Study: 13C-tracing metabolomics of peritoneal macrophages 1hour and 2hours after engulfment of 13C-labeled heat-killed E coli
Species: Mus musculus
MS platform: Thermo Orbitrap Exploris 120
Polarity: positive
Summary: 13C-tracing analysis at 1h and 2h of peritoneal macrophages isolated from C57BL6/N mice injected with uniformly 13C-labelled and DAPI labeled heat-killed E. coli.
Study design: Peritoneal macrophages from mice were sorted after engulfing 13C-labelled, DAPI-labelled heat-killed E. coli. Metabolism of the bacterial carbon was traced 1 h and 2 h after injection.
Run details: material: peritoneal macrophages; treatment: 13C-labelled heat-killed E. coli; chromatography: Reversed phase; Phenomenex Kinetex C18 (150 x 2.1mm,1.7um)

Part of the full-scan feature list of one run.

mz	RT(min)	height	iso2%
562.369	3.26	1.0e5	-
812.606	3.26	8.2e4	-
524.372	3.26	7.1e4	-
422.384	3.26	5.5e4	-
443.205	3.26	9.8e4	-
109.023	3.26	4.4e4	-
535.400	3.27	2.2e5	-
537.878	3.28	1.9e5	-
540.356	3.28	6.3e4	-
795.069	3.28	4.6e4	-
383.313	3.28	5.9e4	-
284.295	3.29	1.1e5	-
518.343	3.29	5.4e4	-
99.092	3.29	3.1e5	-
515.865	3.29	2.6e5	-
513.387	3.29	2.4e5	-
672.422	3.29	5.6e4	-
124.051	3.29	5.3e4	-
86.060	3.29	4.7e4	-
684.204	3.29	4.3e4	-
125.090	3.30	1.8e5	-
175.098	3.30	1.5e5	-
371.163	3.30	1.1e5	-
96.068	3.30	9.5e4	-
125.071	3.30	1.1e5	-
96.056	3.30	7.0e4	-
100.059	3.30	6.3e4	-
108.056	3.31	5.7e4	-
145.954	3.31	4.3e4	-
491.374	3.31	2.0e5	-
493.852	3.31	1.9e5	-
119.082	3.31	9.1e4	-
70.065	3.31	8.3e4	-
178.134	3.31	4.9e4	-
144.113	3.31	4.7e4	-
130.098	3.31	4.7e4	-
487.231	3.32	9.7e4	-
310.310	3.32	8.8e4	-
496.330	3.32	5.9e4	-
168.113	3.32	5.4e4	-
108.068	3.33	4.8e4	-
142.134	3.33	8.5e4	-
84.064	3.33	6.8e4	-
474.316	3.33	6.7e4	-
541.121	3.33	5.3e5	-
469.361	3.33	1.2e5	-
544.118	3.33	5.2e4	-
471.839	3.34	1.5e5	-
543.117	3.35	1.2e5	-
557.095	3.35	5.0e4	-
564.197	3.35	2.2e5	29
585.558	3.36	1.9e5	-
519.139	3.36	1.2e5	-
112.520	3.36	1.1e5	-
449.826	3.36	5.9e4	-
531.258	3.36	5.5e4	-
670.468	3.36	1.1e5	-
698.499	3.36	6.8e4	-
675.423	3.37	1.0e5	-
234.171	3.37	4.9e4	-
232.156	3.37	4.4e4	-
671.472	3.38	5.5e4	-
832.637	3.38	5.8e4	-
586.562	3.38	7.9e4	-
580.603	3.39	7.2e4	-
529.408	3.40	4.7e4	-
175.098	3.41	1.7e5	-
112.520	3.42	1.0e5	-
650.440	3.42	5.3e4	-
563.576	3.42	5.1e4	-
129.102	3.42	4.5e4	-
130.134	3.43	5.0e4	-
175.098	3.43	1.6e5	-
700.558	3.44	6.7e4	-
441.355	3.44	2.0e5	-
284.295	3.44	6.0e4	-
113.107	3.45	2.1e5	-
127.106	3.45	6.9e4	-
110.071	3.46	9.1e5	-
128.118	3.46	8.8e5	-
163.098	3.46	8.7e5	-
153.114	3.46	8.3e5	-
151.098	3.46	5.1e5	-
165.113	3.46	4.7e5	-
140.082	3.46	4.4e5	-
167.129	3.46	4.2e5	-
136.087	3.46	3.8e5	-
138.103	3.46	3.4e5	-
149.082	3.46	3.4e5	-
177.113	3.46	2.9e5	-
179.129	3.46	2.6e5	-
178.109	3.46	2.5e5	-
190.109	3.46	2.3e5	-
202.109	3.46	2.1e5	-
175.098	3.46	2.1e5	-
180.124	3.46	1.8e5	-
98.072	3.46	1.5e5	-
188.093	3.46	1.4e5	-
160.074	3.46	1.3e5	-
220.156	3.46	1.1e5	-
154.097	3.46	1.0e5	-
191.129	3.46	9.8e4	-
216.125	3.46	9.3e4	-
176.106	3.46	8.8e4	-
231.135	3.46	8.7e4	-
181.108	3.46	8.4e4	-
222.171	3.46	8.3e4	-
173.082	3.46	7.2e4	-
156.077	3.46	7.1e4	-
84.064	3.46	6.6e4	-
124.051	3.46	6.0e4	-
209.103	3.46	5.8e4	-
208.119	3.46	5.5e4	-
215.104	3.46	5.5e4	-
214.109	3.46	4.8e4	-
100.040	3.46	4.7e4	-
204.088	3.46	4.6e4	-
123.079	3.46	6.1e5	-
101.035	3.46	4.4e5	-
95.061	3.46	2.2e5	-
107.061	3.46	1.5e5	-
76.039	3.46	8.2e4	-
165.077	3.46	7.6e4	-
121.064	3.46	7.4e4	-
247.167	3.46	6.6e4	-
656.531	3.46	5.7e4	-
232.156	3.46	4.9e4	-
117.066	3.46	4.6e4	-
764.523	3.47	1.4e5	-
776.233	3.47	6.8e4	-
612.505	3.49	4.6e4	-
568.478	3.51	4.3e4	-
122.071	3.51	5.2e5	-
136.087	3.51	3.4e5	-
138.066	3.51	1.5e5	-
137.082	3.51	1.5e5	-
134.071	3.51	9.4e4	-
218.140	3.51	8.2e4	-
214.109	3.51	6.4e4	-
108.056	3.51	6.3e4	-
123.092	3.51	5.7e4	-
243.136	3.51	5.6e4	-
162.090	3.51	5.0e4	-
786.505	3.51	4.9e4	-
156.150	3.51	4.8e4	-
260.162	3.51	4.7e4	-
187.098	3.51	4.5e4	-
166.117	3.51	4.4e4	-
115.050	3.52	1.7e5	-
120.056	3.52	1.2e5	-
193.108	3.52	6.1e4	-
100.063	3.52	6.0e4	-
86.080	3.52	1.5e5	-
531.408	3.52	1.2e5	-
119.037	3.52	4.9e4	-
70.048	3.52	4.7e4	-
194.140	3.53	2.5e5	-
206.140	3.53	1.9e5	-
166.134	3.53	1.1e5	-
112.520	3.53	1.1e5	-
129.102	3.53	5.9e4	-
158.092	3.53	5.3e4	-
168.113	3.53	4.7e4	-
130.098	3.53	4.5e4	-
168.150	3.53	4.5e4	-
111.092	3.53	8.9e5	-
112.087	3.53	7.6e5	-
138.103	3.53	3.7e5	-
99.092	3.53	2.9e5	-
155.129	3.53	2.7e5	-
140.118	3.53	2.5e5	-
125.107	3.53	1.8e5	-
114.103	3.53	1.6e5	-
208.156	3.53	1.4e5	-
101.108	3.53	1.4e5	-
196.156	3.53	1.2e5	-
142.134	3.53	1.2e5	-
115.087	3.53	1.0e5	-
233.151	3.53	9.3e4	-
219.135	3.53	9.2e4	-
170.092	3.53	9.1e4	-
222.171	3.53	8.7e4	-
139.098	3.53	8.4e4	-
235.167	3.53	7.7e4	-
234.171	3.53	5.8e4	-
156.113	3.53	5.6e4	-
101.035	3.54	5.0e5	-
553.390	3.54	3.3e5	-
125.090	3.54	2.0e5	-
96.068	3.54	1.3e5	-
576.466	3.54	8.1e4	-
207.160	3.54	4.7e4	-
720.555	3.54	4.3e4	-
175.098	3.55	2.3e5	-
148.087	3.55	1.0e5	-
177.077	3.55	8.8e4	-
173.082	3.55	7.7e4	-
206.104	3.55	6.6e4	-
214.109	3.55	6.2e4	-
227.104	3.55	5.7e4	-
124.051	3.55	5.7e4	-
218.104	3.55	5.5e4	-
174.090	3.55	5.0e4	-
186.077	3.55	5.0e4	-
186.981	3.56	4.9e5	-
113.090	3.56	4.5e4	-
127.087	3.57	7.1e4	-
70.065	3.57	1.3e5	-
112.095	3.57	6.0e4	-
126.066	3.57	4.7e4	-
790.538	3.58	1.4e5	-
112.520	3.58	1.3e5	-
152.082	3.59	9.4e4	-
164.043	3.59	5.9e4	-
391.284	3.59	5.5e4	-
192.124	3.59	3.0e5	-
113.107	3.59	2.5e5	-
169.145	3.59	2.2e5	-
150.103	3.59	2.2e5	-
181.145	3.59	2.1e5	-
152.118	3.59	2.1e5	-
176.093	3.59	1.4e5	-
167.093	3.59	1.3e5	-
193.145	3.59	1.2e5	-
164.118	3.59	1.1e5	-
217.120	3.59	9.2e4	-
249.182	3.59	6.3e4	-
245.151	3.59	6.0e4	-
174.077	3.59	5.7e4	-
230.140	3.59	5.6e4	-
205.145	3.59	5.5e4	-
215.104	3.59	5.4e4	-
162.103	3.59	5.4e4	-
445.368	3.59	5.0e4	-
168.113	3.59	4.6e4	-
178.134	3.59	4.6e4	-
180.149	3.59	4.6e4	-
187.098	3.59	4.5e4	-
207.160	3.59	4.3e4	-
802.537	3.60	4.8e4	-
423.252	3.61	5.3e4	-
429.373	3.61	3.8e5	-
430.381	3.61	3.4e5	-
161.082	3.63	4.0e5	-
175.098	3.63	2.6e5	-
204.124	3.63	1.7e5	-
154.134	3.63	1.5e5	-
200.093	3.63	1.4e5	-
706.496	3.63	1.3e5	-
189.113	3.63	1.2e5	-
166.097	3.63	1.1e5	-
229.120	3.63	8.1e4	-
147.067	3.63	7.2e4	-
159.067	3.63	6.9e4	-
214.109	3.63	6.6e4	-
127.106	3.63	6.4e4	-
220.119	3.63	5.8e4	-
171.160	3.63	5.5e4	-
186.077	3.63	5.4e4	-
100.059	3.63	5.3e4	-
776.559	3.63	4.8e4	-
241.120	3.63	4.4e4	-
227.104	3.63	4.3e4	-
727.466	3.64	5.0e4	-
551.411	3.65	4.6e4	-
306.895	3.65	4.3e4	-
76.160	3.66	7.8e4	-
107.061	3.66	1.9e5	-
454.293	3.66	6.3e4	-
793.527	3.67	2.1e5	-
125.071	3.67	1.1e5	-
803.543	3.67	6.7e4	-
149.023	3.67	5.9e4	-
108.068	3.67	4.5e4	-
710.519	3.67	4.0e5	-
726.463	3.67	1.3e5	-
107.967	3.67	5.4e4	-
721.508	3.67	5.2e4	-
436.342	3.68	9.5e4	-
316.848	3.68	8.6e4	-
82.048	3.68	8.4e4	-
84.064	3.68	7.6e4	-
429.240	3.68	6.3e4	-
426.218	3.68	5.6e4	-
407.848	3.68	4.7e4	-
546.831	3.68	4.6e4	-
158.092	3.68	4.5e4	-
294.939	3.68	7.4e5	-
162.907	3.68	2.6e5	-
151.131	3.68	1.8e5	-
462.852	3.68	1.5e5	-
556.860	3.68	1.1e5	-
118.123	3.68	9.6e4	-
286.907	3.68	7.0e4	-
177.147	3.68	6.3e4	-
298.882	3.68	6.2e4	-
692.835	3.68	5.6e4	-
216.923	3.69	8.5e5	-
362.926	3.69	8.4e5	-
116.144	3.69	7.1e5	-
498.901	3.69	4.3e5	-
326.877	3.69	3.8e5	-
420.885	3.69	2.8e5	-
218.920	3.69	2.8e5	-
566.889	3.69	2.1e5	-
252.876	3.69	2.0e5	-
736.544	3.69	2.0e5	20
78.724	3.69	1.7e5	-
320.864	3.69	1.6e5	-
121.966	3.69	1.5e5	-
634.877	3.69	1.3e5	-
388.851	3.69	1.2e5	-
422.882	3.69	1.1e5	-
123.965	3.69	1.1e5	-
530.839	3.69	1.0e5	-
354.895	3.69	9.2e4	-
116.107	3.69	9.2e4	-
243.942	3.69	8.5e4	-
78.835	3.69	8.2e4	-
103.956	3.69	7.9e4	-
702.864	3.69	7.2e4	-
711.522	3.69	6.6e4	-
598.827	3.69	6.5e4	-
452.823	3.69	6.5e4	-
394.864	3.69	6.4e4	-
410.856	3.69	6.3e4	-
461.285	3.69	6.3e4	-
843.516	3.69	6.0e4	-
105.954	3.69	5.7e4	-
524.826	3.69	5.1e4	-
242.848	3.69	4.9e4	-
446.810	3.69	4.4e4	-
213.142	3.69	7.7e5	-
430.914	3.69	7.3e5	-
763.607	3.69	5.1e5	-
731.492	3.69	3.9e5	16
416.373	3.69	3.7e5	-
352.898	3.69	3.1e5	-
518.376	3.69	2.3e5	-
184.889	3.69	1.8e5	-
164.143	3.69	1.7e5	-
229.137	3.69	1.6e5	-
388.342	3.69	1.4e5	-
788.521	3.69	1.3e5	-
865.499	3.69	1.1e5	-
385.178	3.69	8.9e4	-
139.123	3.69	6.7e4	-
490.870	3.69	5.3e4	-
378.823	3.69	5.1e4	-
550.045	3.69	5.1e4	-
666.814	3.69	4.6e4	-
310.913	3.69	4.4e4	-
663.454	3.70	7.7e5	-
488.873	3.70	1.7e5	-
701.410	3.70	1.6e5	-
242.925	3.70	1.4e5	-
114.103	3.70	1.4e5	-
409.272	3.70	1.4e5	-
70.065	3.70	1.3e5	-
148.112	3.70	1.3e5	-
174.128	3.70	1.3e5	-
473.318	3.70	1.2e5	-
141.102	3.70	1.1e5	-
434.324	3.70	1.1e5	-
80.948	3.70	8.5e4	-
194.118	3.70	8.3e4	-
171.186	3.70	6.8e4	-
624.848	3.70	6.7e4	-
456.839	3.70	6.6e4	-
851.558	3.70	6.3e4	-
119.037	3.70	6.1e4	-
520.810	3.70	5.9e4	-
764.576	3.70	5.9e4	-
490.344	3.70	5.7e4	-
167.118	3.70	5.3e4	-
259.190	3.70	4.9e4	-
75.609	3.70	4.7e4	-
166.123	3.70	4.5e4	-
167.154	3.70	4.3e4	-
87.092	3.70	8.7e5	-
101.071	3.70	8.1e5	-
176.143	3.70	5.3e5	-
136.112	3.70	2.7e5	-
131.082	3.70	2.5e5	-
109.076	3.70	1.9e5	-
129.066	3.70	1.7e5	-
125.107	3.70	1.6e5	-
223.180	3.70	1.2e5	-
495.300	3.70	1.1e5	-
72.081	3.70	1.1e5	-
178.159	3.70	8.6e4	-
860.544	3.70	8.5e4	-
190.159	3.70	7.9e4	-
548.728	3.70	6.5e4	-
378.900	3.70	6.2e4	-
154.117	3.70	5.5e4	-
900.571	3.70	4.6e4	-
812.519	3.70	4.5e4	-
108.081	3.70	9.5e4	-
834.526	3.70	9.3e4	-
